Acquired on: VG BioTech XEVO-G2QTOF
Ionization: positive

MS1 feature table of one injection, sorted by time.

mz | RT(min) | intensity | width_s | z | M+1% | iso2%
128.950 | 8.31 | 3.1e2 | 1 | - | - | -
110.521 | 8.31 | 3.3e2 | 1 | - | - | -
130.008 | 8.32 | 2.7e2 | 1 | - | - | -
182.985 | 8.33 | 5.3e2 | 2 | - | - | -
186.981 | 8.33 | 3.5e2 | 2 | - | - | -
199.988 | 8.33 | 3.0e2 | 1 | - | - | -
113.966 | 8.33 | 2.9e2 | 0 | - | - | -
171.148 | 8.34 | 2.8e2 | 1 | - | - | -
154.995 | 8.34 | 3.0e2 | 1 | - | - | -
139.988 | 8.35 | 4.0e2 | 4 | - | - | -
199.987 | 8.35 | 4.4e2 | 1 | - | - | -
141.984 | 8.35 | 3.3e2 | 0 | - | - | -
130.968 | 8.35 | 4.8e2 | 2 | - | - | -
158.001 | 8.36 | 3.3e2 | 1 | - | - | -
171.993 | 8.36 | 2.6e2 | 2 | - | - | -
112.518 | 8.37 | 3.9e2 | 1 | - | - | -
139.987 | 8.38 | 4.2e2 | 1 | - | - | -
169.976 | 8.39 | 3.4e2 | 2 | - | - | -
171.151 | 8.39 | 3.0e2 | 2 | - | - | -
111.521 | 8.40 | 5.2e2 | 3 | - | - | -
130.009 | 8.40 | 3.0e2 | 1 | - | - | -
131.533 | 8.40 | 2.8e2 | 1 | - | - | -
113.964 | 8.41 | 3.3e2 | 1 | - | - | -
186.982 | 8.41 | 3.1e2 | 1 | - | - | -
158.004 | 8.42 | 2.8e2 | 4 | - | - | -
113.017 | 8.42 | 3.1e2 | 4 | - | - | -
110.523 | 8.42 | 2.8e2 | 3 | - | - | -
171.993 | 8.42 | 2.7e2 | 3 | - | - | -
184.984 | 8.42 | 6.6e2 | 3 | - | - | -
184.987 | 8.42 | 6.1e2 | 4 | - | - | -
130.967 | 8.43 | 5.2e2 | 4 | - | - | -
139.987 | 8.43 | 3.3e2 | 1 | - | - | -
139.990 | 8.44 | 3.7e2 | 3 | - | - | -
186.982 | 8.44 | 3.5e2 | 2 | - | - | -
130.965 | 8.45 | 4.0e2 | 3 | - | - | -
109.020 | 8.45 | 2.8e2 | 1 | - | - | -
110.522 | 8.46 | 3.9e2 | 2 | - | - | -
130.007 | 8.47 | 2.8e2 | 0 | - | - | -
129.128 | 8.47 | 3.9e2 | 1 | - | - | -
171.149 | 8.48 | 2.8e2 | 1 | - | - | -
111.522 | 8.48 | 5.1e2 | 2 | - | - | -
130.963 | 8.48 | 2.7e2 | 1 | - | - | -
158.002 | 8.49 | 2.7e2 | 3 | - | - | -
128.951 | 8.49 | 3.1e2 | 2 | - | - | -
171.991 | 8.49 | 3.0e2 | 0 | - | - | -
139.989 | 8.50 | 3.8e2 | 5 | - | - | -
184.984 | 8.51 | 6.2e2 | 2 | - | - | -
199.987 | 8.51 | 3.8e2 | 3 | - | - | -
113.965 | 8.52 | 3.1e2 | 2 | - | - | -
186.982 | 8.52 | 3.5e2 | 1 | - | - | -
110.523 | 8.52 | 2.8e2 | 1 | - | - | -
171.994 | 8.53 | 3.4e2 | 1 | - | - | -
113.016 | 8.53 | 4.1e2 | 3 | - | - | -
158.002 | 8.53 | 3.0e2 | 2 | - | - | -
110.520 | 8.54 | 3.6e2 | 1 | - | - | -
112.519 | 8.54 | 3.6e2 | 3 | - | - | -
156.964 | 8.55 | 3.3e2 | 1 | - | - | -
113.963 | 8.55 | 3.5e2 | 1 | - | - | -
159.965 | 8.55 | 2.7e2 | 2 | - | - | -
186.983 | 8.55 | 2.6e2 | 1 | - | - | -
199.989 | 8.55 | 3.3e2 | 1 | - | - | -
141.959 | 8.56 | 5.2e2 | 10 | - | - | -
199.993 | 8.56 | 2.7e2 | 3 | - | - | -
110.521 | 8.56 | 4.6e2 | 1 | - | - | -
186.979 | 8.56 | 2.8e2 | 0 | - | - | -
169.978 | 8.57 | 3.8e2 | 1 | - | - | -
186.983 | 8.58 | 3.6e2 | 1 | - | - | -
223.990 | 8.58 | 2.9e2 | 3 | - | - | -
141.957 | 8.59 | 4.0e2 | 1 | - | - | -
128.950 | 8.59 | 3.7e2 | 1 | 1 | 12 | -
219.175 | 8.59 | 4.1e2 | 1 | - | - | -
186.981 | 8.59 | 2.7e2 | 1 | - | - | -
141.959 | 8.60 | 5.5e2 | 2 | - | - | -
140.997 | 8.60 | 2.9e2 | 3 | - | - | -
171.148 | 8.61 | 2.9e2 | 1 | - | - | -
220.180 | 8.62 | 2.9e2 | 1 | - | - | -
199.987 | 8.63 | 2.8e2 | 3 | - | - | -
113.964 | 8.63 | 3.1e2 | 3 | - | - | -
139.987 | 8.63 | 4.0e2 | 2 | - | - | -
112.519 | 8.64 | 3.8e2 | 2 | - | - | -
220.178 | 8.64 | 3.0e2 | 2 | - | - | -
110.521 | 8.64 | 5.0e2 | 1 | - | - | -
186.983 | 8.64 | 4.1e2 | 2 | - | - | -
140.996 | 8.65 | 3.4e2 | 1 | - | - | -
169.975 | 8.65 | 3.0e2 | 1 | - | - | -
158.004 | 8.65 | 2.6e2 | 2 | - | - | -
110.520 | 8.67 | 3.6e2 | 1 | - | - | -
223.989 | 8.67 | 2.6e2 | 2 | - | - | -
182.985 | 8.68 | 6.3e2 | 7 | - | - | -
220.175 | 8.68 | 3.4e2 | 0 | - | - | -
199.990 | 8.68 | 3.4e2 | 1 | - | - | -
141.959 | 8.68 | 5.7e2 | 12 | - | - | -
159.969 | 8.68 | 2.6e2 | 1 | - | - | -
140.996 | 8.68 | 3.4e2 | 1 | - | - | -
199.987 | 8.69 | 2.7e2 | 1 | - | - | -
113.967 | 8.70 | 2.6e2 | 2 | - | - | -
112.519 | 8.70 | 3.4e2 | 3 | - | - | -
158.003 | 8.70 | 4.6e2 | 1 | - | - | -
184.983 | 8.71 | 5.2e2 | 1 | - | - | -
110.521 | 8.71 | 3.5e2 | 1 | - | - | -
199.986 | 8.72 | 3.7e2 | 1 | - | - | -
139.987 | 8.74 | 3.4e2 | 1 | - | - | -
199.990 | 8.74 | 2.7e2 | 1 | - | - | -
219.176 | 8.75 | 3.2e2 | 1 | - | - | -
113.018 | 8.76 | 2.8e2 | 3 | - | - | -
139.988 | 8.76 | 4.4e2 | 2 | - | - | -
186.988 | 8.77 | 3.0e2 | 1 | - | - | -
158.002 | 8.77 | 2.8e2 | 1 | - | - | -
140.995 | 8.78 | 3.4e2 | 1 | - | - | -
154.990 | 8.79 | 4.4e2 | 2 | - | - | -
113.017 | 8.79 | 4.3e2 | 2 | - | - | -
110.520 | 8.79 | 3.7e2 | 1 | - | - | -
158.004 | 8.81 | 2.8e2 | 1 | - | - | -
137.988 | 8.81 | 2.7e2 | 2 | - | - | -
139.992 | 8.82 | 2.7e2 | 1 | - | - | -
113.015 | 8.83 | 4.3e2 | 1 | - | - | -
113.962 | 8.84 | 3.7e2 | 1 | - | - | -
141.959 | 8.84 | 5.4e2 | 1 | - | - | -
130.966 | 8.84 | 4.4e2 | 1 | - | - | -
154.992 | 8.85 | 3.7e2 | 1 | - | - | -
113.016 | 8.85 | 3.5e2 | 1 | - | - | -
199.987 | 8.85 | 2.6e2 | 1 | - | - | -
241.886 | 8.86 | 3.3e2 | 1 | - | - | -
113.965 | 8.86 | 3.1e2 | 2 | - | - | -
128.951 | 8.86 | 3.0e2 | 1 | - | - | -
113.019 | 8.86 | 4.4e2 | 1 | - | - | -
130.966 | 8.87 | 4.8e2 | 1 | - | - | -
140.993 | 8.87 | 2.7e2 | 1 | - | - | -
112.519 | 8.88 | 5.1e2 | 1 | - | - | -
139.988 | 8.89 | 5.9e2 | 4 | - | - | -
110.520 | 8.89 | 4.1e2 | 1 | - | - | -
213.148 | 8.89 | 3.4e2 | 3 | - | - | -
213.152 | 8.89 | 3.6e2 | 2 | - | - | -
181.122 | 8.89 | 3.0e2 | 3 | - | - | -
199.987 | 8.90 | 3.1e2 | 2 | - | - | -
159.969 | 8.90 | 2.7e2 | 2 | - | - | -
186.983 | 8.90 | 3.4e2 | 1 | - | - | -
154.989 | 8.90 | 3.3e2 | 2 | - | - | -
110.523 | 8.91 | 2.8e2 | 0 | - | - | -
158.005 | 8.91 | 2.6e2 | 1 | - | - | -
112.522 | 8.91 | 3.6e2 | 1 | - | - | -
113.017 | 8.91 | 4.9e2 | 2 | - | - | -
113.963 | 8.92 | 3.6e2 | 3 | - | - | -
140.996 | 8.92 | 2.9e2 | 0 | - | - | -
141.959 | 8.93 | 6.3e2 | 6 | - | - | -
137.987 | 8.93 | 3.0e2 | 3 | - | - | -
241.886 | 8.94 | 2.6e2 | 1 | - | - | -
113.019 | 8.95 | 3.7e2 | 3 | - | - | -
130.966 | 8.95 | 4.0e2 | 5 | - | - | -
171.152 | 8.95 | 3.2e2 | 1 | - | - | -
169.979 | 8.96 | 2.6e2 | 2 | - | - | -
169.977 | 8.96 | 2.8e2 | 1 | - | - | -
368.307 | 8.97 | 4.3e2 | 1 | - | - | -
199.991 | 8.97 | 2.7e2 | 1 | - | - | -
223.990 | 8.97 | 3.0e2 | 1 | - | - | -
159.970 | 8.97 | 4.1e2 | 1 | - | - | -
113.016 | 8.99 | 3.9e2 | 3 | - | - | -
186.978 | 8.99 | 2.8e2 | 2 | 1 | 17 | -
141.982 | 8.99 | 3.0e2 | 1 | - | - | -
375.216 | 8.99 | 3.6e2 | 1 | - | - | -
355.292 | 8.99 | 2.6e2 | 3 | - | - | -
112.519 | 9.00 | 4.2e2 | 1 | - | - | -
112.517 | 9.00 | 4.2e2 | 1 | - | - | -
199.988 | 9.01 | 3.1e2 | 1 | - | - | -
375.217 | 9.02 | 3.2e2 | 1 | - | - | -
158.001 | 9.02 | 2.8e2 | 1 | - | - | -
241.884 | 9.03 | 3.0e2 | 1 | - | - | -
140.997 | 9.03 | 2.8e2 | 1 | - | - | -
184.988 | 9.03 | 6.4e2 | 1 | - | - | -
158.003 | 9.05 | 3.1e2 | 2 | - | - | -
131.535 | 9.05 | 3.0e2 | 1 | - | - | -
186.983 | 9.06 | 3.6e2 | 3 | - | - | -
182.988 | 9.06 | 4.0e2 | 1 | - | - | -
154.990 | 9.07 | 3.0e2 | 2 | - | - | -
186.980 | 9.07 | 3.9e2 | 2 | - | - | -
241.890 | 9.07 | 3.0e2 | 1 | - | - | -
182.984 | 9.08 | 3.9e2 | 1 | - | - | -
186.988 | 9.08 | 2.8e2 | 1 | - | - | -
140.995 | 9.09 | 2.8e2 | 1 | - | - | -
130.967 | 9.09 | 3.9e2 | 1 | - | - | -
111.523 | 9.09 | 5.7e2 | 1 | - | - | -
195.993 | 9.10 | 2.9e2 | 1 | - | - | -
110.521 | 9.10 | 4.4e2 | 2 | - | - | -
154.991 | 9.14 | 3.1e2 | 1 | - | - | -
141.984 | 9.14 | 3.0e2 | 2 | - | - | -
113.017 | 9.15 | 4.0e2 | 3 | - | - | -
110.521 | 9.15 | 3.8e2 | 2 | - | - | -
113.963 | 9.15 | 3.2e2 | 1 | - | - | -
241.885 | 9.15 | 2.7e2 | 2 | - | - | -
112.519 | 9.16 | 3.9e2 | 2 | - | - | -
141.958 | 9.16 | 5.0e2 | 10 | - | - | -
128.950 | 9.17 | 3.6e2 | 1 | - | - | -
158.001 | 9.17 | 3.1e2 | 1 | - | - | -
100.508 | 9.18 | 2.6e2 | 0 | - | - | -
186.984 | 9.19 | 3.2e2 | 2 | - | - | -
141.983 | 9.21 | 2.7e2 | 2 | - | - | -
110.523 | 9.22 | 3.7e2 | 2 | - | - | -
130.965 | 9.22 | 3.7e2 | 2 | - | - | -
112.520 | 9.22 | 5.0e2 | 0 | - | - | -
186.980 | 9.23 | 3.7e2 | 3 | - | - | -
110.522 | 9.23 | 3.0e2 | 1 | - | - | -
141.961 | 9.24 | 3.9e2 | 1 | - | - | -
112.517 | 9.24 | 2.8e2 | 1 | - | - | -
131.534 | 9.25 | 3.0e2 | 1 | - | - | -
223.991 | 9.25 | 2.7e2 | 1 | - | - | -
186.980 | 9.25 | 3.5e2 | 5 | - | - | -
159.969 | 9.26 | 2.8e2 | 1 | - | - | -
112.519 | 9.26 | 4.0e2 | 3 | - | - | -
158.002 | 9.27 | 3.2e2 | 2 | - | - | -
223.986 | 9.27 | 2.7e2 | 2 | - | - | -
111.519 | 9.28 | 4.7e2 | 1 | - | - | -
154.990 | 9.28 | 3.3e2 | 4 | - | - | -
182.964 | 9.28 | 2.9e2 | 1 | - | - | -
130.967 | 9.28 | 3.6e2 | 1 | - | - | -
141.983 | 9.28 | 3.3e2 | 1 | - | - | -
140.995 | 9.28 | 3.0e2 | 3 | - | - | -
171.990 | 9.28 | 2.6e2 | 1 | - | - | -
182.987 | 9.28 | 4.3e2 | 1 | 1 | 23 | -
171.150 | 9.28 | 2.9e2 | 1 | - | - | -
100.509 | 9.28 | 2.8e2 | 1 | - | - | -
158.000 | 9.29 | 3.1e2 | 1 | - | - | -
154.987 | 9.29 | 2.8e2 | 1 | - | - | -
112.516 | 9.29 | 2.9e2 | 1 | - | - | -
159.966 | 9.30 | 2.6e2 | 1 | - | - | -
154.963 | 9.30 | 2.8e2 | 1 | - | - | -
158.004 | 9.31 | 3.1e2 | 1 | - | - | -
154.991 | 9.31 | 3.8e2 | 1 | - | - | -
128.951 | 9.32 | 3.1e2 | 1 | - | - | -
186.984 | 9.32 | 2.9e2 | 1 | - | - | -
154.988 | 9.32 | 2.7e2 | 1 | - | - | -
113.963 | 9.33 | 3.1e2 | 1 | - | - | -
110.523 | 9.33 | 3.5e2 | 1 | - | - | -
182.962 | 9.33 | 2.7e2 | 1 | - | - | -
130.965 | 9.34 | 4.3e2 | 1 | - | - | -
112.518 | 9.34 | 3.5e2 | 2 | - | - | -
141.959 | 9.34 | 4.4e2 | 2 | - | - | -
241.885 | 9.34 | 3.3e2 | 2 | - | - | -
112.521 | 9.35 | 3.8e2 | 1 | - | - | -
140.997 | 9.35 | 3.1e2 | 1 | - | - | -
143.960 | 9.35 | 3.0e2 | 0 | - | - | -
112.518 | 9.37 | 4.3e2 | 1 | - | - | -
141.961 | 9.37 | 3.7e2 | 2 | - | - | -
113.016 | 9.39 | 6.0e2 | 3 | - | - | -
154.993 | 9.39 | 2.7e2 | 1 | - | - | -
140.993 | 9.40 | 3.3e2 | 1 | - | - | -
186.957 | 9.40 | 6.2e2 | 1 | - | - | -
182.982 | 9.40 | 3.0e2 | 1 | - | - | -
156.992 | 9.41 | 2.8e2 | 1 | - | - | -
186.980 | 9.42 | 3.9e2 | 3 | - | - | -
141.983 | 9.42 | 4.0e2 | 0 | - | - | -
110.520 | 9.42 | 3.8e2 | 2 | - | - | -
158.001 | 9.42 | 2.9e2 | 2 | - | - | -
113.016 | 9.42 | 3.9e2 | 1 | - | - | -
201.203 | 9.42 | 4.3e2 | 1 | - | - | -
112.519 | 9.43 | 4.7e2 | 1 | - | - | -
195.992 | 9.43 | 2.8e2 | 2 | - | - | -
140.996 | 9.44 | 3.3e2 | 1 | - | - | -
113.018 | 9.44 | 5.0e2 | 1 | - | - | -
141.958 | 9.44 | 4.8e2 | 3 | - | - | -
186.984 | 9.44 | 4.7e2 | 1 | - | - | -
186.981 | 9.44 | 3.1e2 | 1 | - | - | -
109.021 | 9.45 | 2.9e2 | 1 | - | - | -
141.958 | 9.46 | 4.3e2 | 2 | - | - | -
130.966 | 9.46 | 2.9e2 | 5 | - | - | -
186.979 | 9.47 | 3.3e2 | 1 | - | - | -
158.004 | 9.47 | 2.8e2 | 2 | - | - | -
223.988 | 9.49 | 2.7e2 | 2 | - | - | -
186.980 | 9.49 | 5.5e2 | 0 | - | - | -
182.966 | 9.50 | 3.7e2 | 1 | - | - | -
171.148 | 9.50 | 3.0e2 | 1 | - | - | -
140.996 | 9.50 | 3.9e2 | 1 | - | - | -
110.519 | 9.51 | 2.7e2 | 1 | - | - | -
186.986 | 9.51 | 2.9e2 | 1 | - | - | -
130.967 | 9.51 | 2.7e2 | 1 | - | - | -
110.522 | 9.52 | 4.1e2 | 1 | - | - | -
140.994 | 9.52 | 3.1e2 | 1 | - | - | -
141.984 | 9.55 | 3.9e2 | 0 | - | - | -
110.521 | 9.55 | 3.8e2 | 1 | - | - | -
171.150 | 9.56 | 3.1e2 | 1 | - | - | -
140.994 | 9.56 | 3.1e2 | 1 | - | - | -
182.989 | 9.56 | 3.0e2 | 1 | - | - | -
182.962 | 9.57 | 2.7e2 | 2 | - | - | -
223.986 | 9.58 | 3.1e2 | 1 | - | - | -
182.986 | 9.58 | 5.5e2 | 5 | - | - | -
186.983 | 9.59 | 3.9e2 | 1 | - | - | -
186.980 | 9.60 | 3.4e2 | 3 | - | - | -
112.519 | 9.61 | 4.2e2 | 3 | - | - | -
111.523 | 9.61 | 5.0e2 | 1 | - | - | -
158.002 | 9.61 | 3.4e2 | 1 | - | - | -
140.995 | 9.61 | 3.4e2 | 1 | - | - | -
113.966 | 9.62 | 3.1e2 | 1 | - | - | -
154.989 | 9.62 | 3.4e2 | 2 | - | - | -
141.960 | 9.62 | 4.4e2 | 2 | - | - | -
112.517 | 9.63 | 4.1e2 | 1 | - | - | -
171.149 | 9.63 | 3.2e2 | 2 | - | - | -
141.983 | 9.63 | 3.1e2 | 3 | - | - | -
140.994 | 9.64 | 3.8e2 | 1 | - | - | -
110.522 | 9.64 | 3.6e2 | 2 | - | - | -
186.982 | 9.65 | 4.6e2 | 2 | - | - | -
143.960 | 9.65 | 2.6e2 | 6 | - | - | -
112.519 | 9.66 | 4.5e2 | 3 | - | - | -
140.997 | 9.66 | 2.9e2 | 4 | - | - | -
154.989 | 9.66 | 3.5e2 | 1 | - | - | -
223.989 | 9.67 | 3.5e2 | 5 | - | - | -
100.510 | 9.68 | 3.5e2 | 1 | - | - | -
182.963 | 9.68 | 3.3e2 | 2 | - | - | -
223.989 | 9.69 | 3.6e2 | 1 | - | - | -
186.981 | 9.69 | 4.5e2 | 4 | - | - | -
182.961 | 9.69 | 2.9e2 | 1 | - | - | -
182.983 | 9.70 | 4.1e2 | 1 | - | - | -
223.986 | 9.70 | 3.3e2 | 1 | - | - | -
182.986 | 9.71 | 3.6e2 | 1 | - | - | -
154.989 | 9.71 | 3.7e2 | 2 | - | - | -
182.983 | 9.72 | 3.9e2 | 1 | - | - | -
141.959 | 9.73 | 4.4e2 | 1 | - | - | -
195.996 | 9.74 | 3.5e2 | 1 | - | - | -
112.518 | 9.75 | 4.8e2 | 3 | - | - | -
140.995 | 9.75 | 2.7e2 | 2 | - | - | -
182.986 | 9.75 | 4.7e2 | 1 | - | - | -
141.957 | 9.75 | 2.7e2 | 1 | - | - | -
130.967 | 9.75 | 2.7e2 | 1 | - | - | -
131.533 | 9.75 | 2.6e2 | 1 | - | - | -
139.987 | 9.76 | 6.4e2 | 4 | - | - | -
186.980 | 9.76 | 4.2e2 | 3 | - | - | -
186.983 | 9.76 | 5.2e2 | 3 | - | - | -
141.983 | 9.77 | 4.4e2 | 1 | 1 | 15 | -
182.962 | 9.77 | 3.1e2 | 2 | - | - | -
130.966 | 9.77 | 2.7e2 | 3 | - | - | -
163.112 | 9.78 | 3.0e2 | 2 | - | - | -
112.520 | 9.78 | 4.7e2 | 3 | - | - | -
219.173 | 9.79 | 2.9e2 | 3 | - | - | -
140.997 | 9.80 | 3.3e2 | 2 | - | - | -
223.992 | 9.80 | 3.3e2 | 1 | - | - | -
110.522 | 9.81 | 3.0e2 | 1 | - | - | -
186.981 | 9.83 | 4.2e2 | 2 | - | - | -
223.989 | 9.83 | 4.5e2 | 4 | - | - | -
235.172 | 9.83 | 3.4e2 | 1 | - | - | -
110.520 | 9.83 | 3.4e2 | 1 | - | - | -
223.993 | 9.84 | 2.8e2 | 2 | - | - | -
195.995 | 9.84 | 2.7e2 | 2 | - | - | -
140.996 | 9.85 | 4.2e2 | 2 | - | - | -
141.983 | 9.85 | 3.2e2 | 1 | - | - | -
156.989 | 9.85 | 2.7e2 | 1 | - | - | -
113.017 | 9.86 | 5.5e2 | 2 | - | - | -
223.986 | 9.86 | 3.3e2 | 1 | - | - | -
100.509 | 9.87 | 3.0e2 | 1 | - | - | -
182.983 | 9.88 | 3.0e2 | 2 | - | - | -
112.519 | 9.88 | 5.3e2 | 4 | - | - | -
195.992 | 9.88 | 3.6e2 | 2 | - | - | -
186.982 | 9.90 | 6.3e2 | 3 | - | - | -
141.962 | 9.91 | 2.8e2 | 3 | - | - | -
140.995 | 9.92 | 3.3e2 | 1 | - | - | -
223.991 | 9.93 | 4.0e2 | 3 | - | - | -
186.958 | 9.94 | 4.8e2 | 2 | - | - | -
154.989 | 9.94 | 3.1e2 | 3 | - | - | -
223.987 | 9.95 | 4.6e2 | 1 | - | - | -
195.998 | 9.96 | 3.1e2 | 1 | - | - | -
158.001 | 9.96 | 2.7e2 | 1 | - | - | -
110.521 | 9.97 | 2.7e2 | 1 | - | - | -
182.961 | 9.97 | 3.6e2 | 3 | - | - | -
131.533 | 9.97 | 3.2e2 | 1 | - | - | -
186.979 | 9.97 | 4.6e2 | 1 | - | - | -
126.972 | 9.98 | 3.1e2 | 1 | - | - | -
141.958 | 9.98 | 3.9e2 | 9 | - | - | -
171.149 | 9.98 | 2.7e2 | 2 | - | - | -
182.985 | 9.98 | 3.8e2 | 1 | - | - | -
223.988 | 9.99 | 5.7e2 | 2 | - | - | -
182.961 | 9.99 | 4.6e2 | 4 | - | - | -
186.955 | 9.99 | 4.3e2 | 1 | - | - | -
182.984 | 10.01 | 3.7e2 | 1 | - | - | -
143.961 | 10.01 | 2.7e2 | 2 | - | - | -
141.959 | 10.02 | 4.0e2 | 2 | - | - | -
141.985 | 10.02 | 3.1e2 | 1 | - | - | -
223.986 | 10.03 | 3.7e2 | 1 | - | - | -
140.996 | 10.04 | 4.0e2 | 3 | - | - | -
182.986 | 10.05 | 4.5e2 | 4 | - | - | -
110.522 | 10.05 | 3.2e2 | 1 | - | - | -
143.959 | 10.06 | 3.4e2 | 1 | - | - | -
174.127 | 10.06 | 2.6e2 | 1 | - | - | -
140.995 | 10.06 | 2.9e2 | 3 | - | - | -
186.980 | 10.06 | 3.7e2 | 1 | - | - | -
141.984 | 10.06 | 3.0e2 | 3 | - | - | -
154.991 | 10.07 | 2.9e2 | 1 | - | - | -
154.968 | 10.07 | 3.9e2 | 1 | - | - | -
131.533 | 10.07 | 3.4e2 | 2 | - | - | -
171.148 | 10.07 | 2.7e2 | 2 | - | - | -
186.957 | 10.07 | 4.4e2 | 3 | - | - | -
110.519 | 10.08 | 2.7e2 | 1 | - | - | -
186.983 | 10.08 | 5.1e2 | 3 | - | - | -
182.964 | 10.09 | 3.8e2 | 1 | - | - | -
110.522 | 10.09 | 3.1e2 | 1 | - | - | -
154.992 | 10.10 | 3.4e2 | 1 | - | - | -
140.994 | 10.10 | 2.8e2 | 2 | - | - | -
100.510 | 10.11 | 2.8e2 | 2 | - | - | -
156.990 | 10.11 | 2.9e2 | 1 | - | - | -
186.962 | 10.11 | 2.8e2 | 1 | - | - | -
154.991 | 10.12 | 3.4e2 | 1 | - | - | -
195.992 | 10.12 | 3.2e2 | 1 | - | - | -
110.522 | 10.13 | 3.8e2 | 1 | - | - | -
335.282 | 10.15 | 2.6e2 | 1 | - | - | -
